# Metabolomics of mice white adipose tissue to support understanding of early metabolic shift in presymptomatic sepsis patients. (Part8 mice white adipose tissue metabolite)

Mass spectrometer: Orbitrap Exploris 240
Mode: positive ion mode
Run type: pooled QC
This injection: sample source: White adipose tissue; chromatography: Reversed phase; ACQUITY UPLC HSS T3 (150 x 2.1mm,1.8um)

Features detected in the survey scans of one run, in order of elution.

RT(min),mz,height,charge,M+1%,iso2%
1.09,298.993,1.5e5,-,-,-
1.09,84.911,1.5e5,-,-,-
1.09,357.056,1.4e5,-,-,-
1.09,320.975,1.3e5,-,-,-
1.09,193.035,1.2e5,-,-,-
1.09,140.068,7.4e4,-,-,-
1.10,335.074,2.5e5,-,-,-
1.10,164.008,2.0e5,-,-,-
1.10,155.079,1.8e5,-,-,-
1.10,297.035,1.4e5,-,-,-
1.11,142.026,4.6e5,-,-,-
1.11,275.053,3.7e5,-,-,-
1.11,243.026,3.0e5,-,-,-
1.11,205.155,2.0e5,-,-,-
1.11,253.008,1.4e5,-,-,-
1.11,84.081,1.2e5,-,-,-
1.11,225.016,9.2e4,-,-,-
1.12,76.039,6.7e5,-,-,-
1.12,169.986,6.4e5,-,-,-
1.12,88.039,5.8e5,-,-,-
1.12,130.086,5.5e5,-,-,-
1.12,161.128,4.3e5,-,-,-
1.12,185.960,3.8e5,-,-,-
1.12,412.113,3.8e5,-,-,-
1.12,98.984,3.5e5,-,-,-
1.12,173.021,2.6e5,-,-,-
1.12,155.043,2.5e5,-,-,-
1.12,191.139,2.5e5,-,-,-
1.12,241.031,2.0e5,-,-,-
1.12,109.028,1.7e5,-,-,-
1.12,309.166,1.4e5,-,-,-
1.12,223.075,1.2e5,-,-,-
1.12,195.003,1.2e5,-,-,-
1.12,243.109,1.1e5,-,-,-
1.12,97.028,1.0e5,-,-,-
1.12,213.098,8.3e4,-,-,-
1.12,285.121,7.1e4,-,-,-
1.13,134.045,7.5e5,-,-,-
1.13,251.037,7.0e5,-,-,-
1.13,86.096,6.4e5,-,-,-
1.13,308.938,6.4e5,-,-,-
1.13,108.011,5.5e5,-,-,-
1.13,310.935,4.4e5,-,-,-
1.13,163.978,3.1e5,-,-,-
1.13,87.055,2.7e5,-,-,-
1.13,325.001,2.3e5,-,-,-
1.13,116.034,2.2e5,-,-,-
1.13,398.033,1.9e5,-,-,-
1.13,74.024,1.9e5,-,-,-
1.13,157.074,1.8e5,-,-,-
1.13,107.930,1.4e5,-,-,-
1.13,127.021,1.2e5,-,-,-
1.13,143.049,1.0e5,-,-,-
1.13,252.144,7.3e4,-,-,-
1.14,420.931,4.7e5,-,-,-
1.14,222.029,4.4e5,-,-,-
1.14,109.076,3.8e5,-,-,-
1.14,196.968,3.4e5,-,-,-
1.14,185.071,3.4e5,-,-,-
1.14,335.022,3.2e5,-,-,-
1.14,125.000,3.0e5,-,-,-
1.14,369.991,2.8e5,-,-,-
1.14,273.969,2.8e5,-,-,-
1.14,275.171,2.6e5,-,-,-
1.14,84.044,2.2e5,-,-,-
1.14,407.965,2.2e5,-,-,-
1.14,331.070,1.2e5,-,-,-
1.14,304.956,1.1e5,-,-,-
1.14,429.970,8.9e4,-,-,-
1.15,175.144,7.3e5,-,-,-
1.15,216.063,6.5e5,-,-,-
1.15,218.150,2.3e5,-,-,-
1.15,92.016,2.1e5,-,-,-
1.15,198.053,1.8e5,-,-,-
1.15,238.045,7.8e4,-,-,-
1.17,189.980,1.3e5,-,-,-
1.18,326.108,2.0e5,-,-,-
1.19,169.058,3.7e5,-,-,-
1.19,247.001,2.0e5,-,-,-
1.19,290.087,1.4e5,-,-,-
1.19,152.032,1.1e5,-,-,-
1.19,148.097,1.0e5,-,-,-
1.20,74.060,7.4e5,-,-,-
1.20,90.055,6.2e5,-,-,-
1.20,132.066,1.7e5,-,-,-
1.21,357.027,3.8e5,-,-,-
1.21,348.006,2.8e5,-,-,-
1.21,431.087,1.7e5,-,-,-
1.21,247.058,1.7e5,-,-,-
1.21,76.076,1.2e5,-,-,-
1.21,84.960,1.2e5,-,-,-
1.21,176.116,1.1e5,-,-,-
1.21,158.092,1.0e5,-,-,-
1.21,183.101,7.7e4,-,-,-
1.22,153.092,8.6e5,-,-,-
1.22,125.001,7.6e5,-,-,-
1.22,358.035,6.0e5,-,-,-
1.22,89.964,5.8e5,-,-,-
1.22,102.055,5.6e5,-,-,-
1.22,247.986,3.4e5,-,-,-
1.22,124.998,2.7e5,-,-,-
1.22,198.124,2.4e5,-,-,-
1.22,140.143,2.2e5,-,-,-
1.22,135.081,2.1e5,-,-,-
1.22,71.073,2.0e5,-,-,-
1.22,98.983,1.2e5,-,-,-
1.22,350.004,1.2e5,-,-,-
1.22,163.060,1.1e5,-,-,-
1.22,72.961,1.1e5,-,-,-
1.22,127.039,1.0e5,-,-,-
1.22,166.064,9.9e4,-,-,-
1.22,146.937,9.6e4,-,-,-
1.23,198.097,5.2e5,-,-,-
1.23,106.086,3.2e5,-,-,-
1.23,180.087,2.4e5,-,-,-
1.23,145.050,1.3e5,-,-,-
1.23,280.995,1.2e5,-,-,-
1.23,90.971,8.4e4,-,-,-
1.23,90.948,7.2e4,-,-,-
1.24,160.097,3.3e5,-,-,-
1.24,132.102,1.4e5,-,-,-
1.25,203.053,7.8e5,-,-,-
1.26,148.114,3.9e5,-,-,-
1.26,227.114,1.9e5,-,-,-
1.26,219.027,1.1e5,-,-,-
1.26,122.027,1.0e5,-,-,-
1.27,105.104,7.8e5,-,-,-
1.27,159.946,9.2e4,-,-,-
1.27,90.091,8.5e4,-,-,-
1.27,310.113,7.5e4,-,-,-
1.27,100.112,7.3e4,-,-,-
1.28,140.068,1.5e5,-,-,-
1.28,156.042,1.2e5,-,-,-
1.28,505.830,7.4e4,-,-,-
1.30,115.963,1.1e5,-,-,-
1.31,241.129,7.8e5,-,-,-
1.31,159.076,3.0e5,-,-,-
1.31,176.103,3.0e5,-,-,-
1.32,246.156,7.4e5,-,-,-
1.32,118.061,2.0e5,-,-,-
1.32,146.081,1.8e5,-,-,-
1.32,134.961,1.6e5,-,-,-
1.32,189.016,7.4e4,-,-,-
1.33,168.087,4.6e5,-,-,-
1.33,150.076,1.6e5,-,-,-
1.33,133.050,1.5e5,-,-,-
1.33,164.128,1.1e5,-,-,-
1.33,112.087,8.1e4,-,-,-
1.34,138.055,5.6e5,-,-,-
1.34,168.066,4.7e5,-,-,-
1.34,260.053,4.5e5,-,-,-
1.34,222.097,3.4e5,-,-,-
1.34,144.066,2.4e5,-,-,-
1.34,218.114,2.2e5,-,-,-
1.34,126.055,2.2e5,-,-,-
1.35,104.071,5.4e5,-,-,-
1.35,222.112,7.8e4,-,-,-
1.36,87.044,4.2e5,-,-,-
1.36,86.060,2.3e5,-,-,-
1.37,115.037,8.0e5,-,-,-
1.37,192.980,6.9e5,-,-,-
1.37,239.021,2.8e5,-,-,-
1.37,181.033,1.7e5,-,-,-
1.37,75.969,7.3e4,-,-,-
1.38,69.045,7.9e5,-,-,-
1.38,193.151,5.5e5,-,-,-
1.38,80.049,3.3e5,-,-,-
1.38,66.116,2.9e5,-,-,-
1.38,68.129,1.9e5,-,-,-
1.38,292.904,1.7e5,-,-,-
1.38,66.115,1.7e5,-,-,-
1.38,191.972,1.2e5,-,-,-
1.40,203.086,8.6e5,-,-,-
1.40,102.091,8.4e5,-,-,-
1.40,111.148,7.7e5,-,-,-
1.40,85.028,6.8e5,-,-,-
1.40,68.130,2.5e5,-,-,-
1.40,114.055,2.2e5,-,-,-
1.40,145.954,1.1e5,-,-,-
1.40,283.263,8.5e4,-,-,-
1.40,96.044,8.1e4,-,-,-
1.41,163.110,5.5e5,-,-,-
1.41,188.176,2.9e5,-,-,-
1.41,119.959,1.6e5,-,-,-
1.41,121.954,1.2e5,-,-,-
1.42,88.076,4.3e5,-,-,-
1.43,247.042,6.2e5,1,12,-
1.43,224.076,2.7e5,-,-,-
1.43,118.943,1.7e5,-,-,-
1.43,134.961,1.3e5,-,-,-
1.43,235.092,8.1e4,-,-,-
1.43,115.039,7.3e4,-,-,-
1.44,114.091,3.3e5,-,-,-
1.44,189.039,2.0e5,-,-,-
1.44,242.087,1.9e5,-,-,-
1.44,182.102,1.7e5,-,-,-
1.44,187.058,1.1e5,-,-,-
1.44,146.165,8.6e4,-,-,-
1.45,138.055,3.9e5,-,-,-
1.45,360.150,2.8e5,-,-,-
